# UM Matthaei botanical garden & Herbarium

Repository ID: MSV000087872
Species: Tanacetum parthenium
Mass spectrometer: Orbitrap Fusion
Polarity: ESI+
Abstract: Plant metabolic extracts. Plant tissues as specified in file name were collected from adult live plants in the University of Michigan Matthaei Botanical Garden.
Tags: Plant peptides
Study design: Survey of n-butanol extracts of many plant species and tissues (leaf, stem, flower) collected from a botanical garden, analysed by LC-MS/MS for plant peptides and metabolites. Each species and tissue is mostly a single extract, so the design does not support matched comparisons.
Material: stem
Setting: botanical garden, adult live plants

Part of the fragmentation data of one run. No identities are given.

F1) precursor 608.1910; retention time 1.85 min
443.8172|3
365.1053|100
296.8827|3
266.0751|66
203.2437|3
137.8278|3
134.0325|12

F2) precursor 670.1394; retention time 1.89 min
524.0846|3
508.0862|3
422.0496|10
378.0237|19
363.0357|5
362.0290|100
344.0185|19
326.0079|51
302.0080|9
298.0137|7
275.9929|14
259.9985|7
241.9865|10
237.9921|4
233.9816|4
223.9762|20
215.9707|5
199.9767|3
195.9819|3
111.0443|5

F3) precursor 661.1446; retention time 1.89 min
371.0432|7
369.0295|70
353.0346|100
351.0192|5
337.0404|8
335.0237|99
333.0754|14
321.0080|5
319.0290|15
317.0132|53
315.0652|8
307.0280|8
301.0180|5
293.0132|4
287.0023|4
270.9924|40
266.9973|7
252.9818|20
251.0026|8
242.9976|7
236.9872|4
232.9923|6

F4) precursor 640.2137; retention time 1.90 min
332.1041|98
331.0996|100

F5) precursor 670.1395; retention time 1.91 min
524.0782|5
508.0943|4
422.0496|8
378.0236|21
363.0391|5
362.0291|100
344.0191|17
328.0233|3
326.0083|49
302.0069|10
298.0135|8
275.9927|11
262.7813|3
260.8551|3
259.9973|10
241.9875|13
237.9918|5
233.9814|6
223.9764|16
215.9719|8
168.0201|4
111.0444|9

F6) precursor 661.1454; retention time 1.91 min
610.5653|7
515.0897|7
371.0434|8
369.0300|61
353.0747|5
353.0341|100
337.0389|10
335.0245|66
333.0744|12
319.0290|9
317.0140|30
315.0650|8
297.3309|5
270.9920|23
252.9816|15
251.0053|6
242.9980|6
232.9924|8
190.2024|6

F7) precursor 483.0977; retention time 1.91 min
337.0390|50
329.0954|39
328.0911|42
319.0288|100
301.0183|38
283.0078|20
273.0237|8
264.0680|3
255.0606|4
255.0151|13
247.0645|6
236.9867|18
218.9766|13
208.9923|10
190.9817|13
111.0443|4

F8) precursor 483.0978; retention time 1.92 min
337.0396|49
319.0289|100
301.0184|35
283.0080|16
273.0249|8
264.9972|4
255.0157|12
236.9869|18
218.9769|12
208.9922|9
190.9818|13
157.0646|4
111.0444|4

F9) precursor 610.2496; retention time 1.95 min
610.2457|9
448.1966|4
355.0697|9
252.1229|100
250.1074|5
222.1125|12
191.0704|13
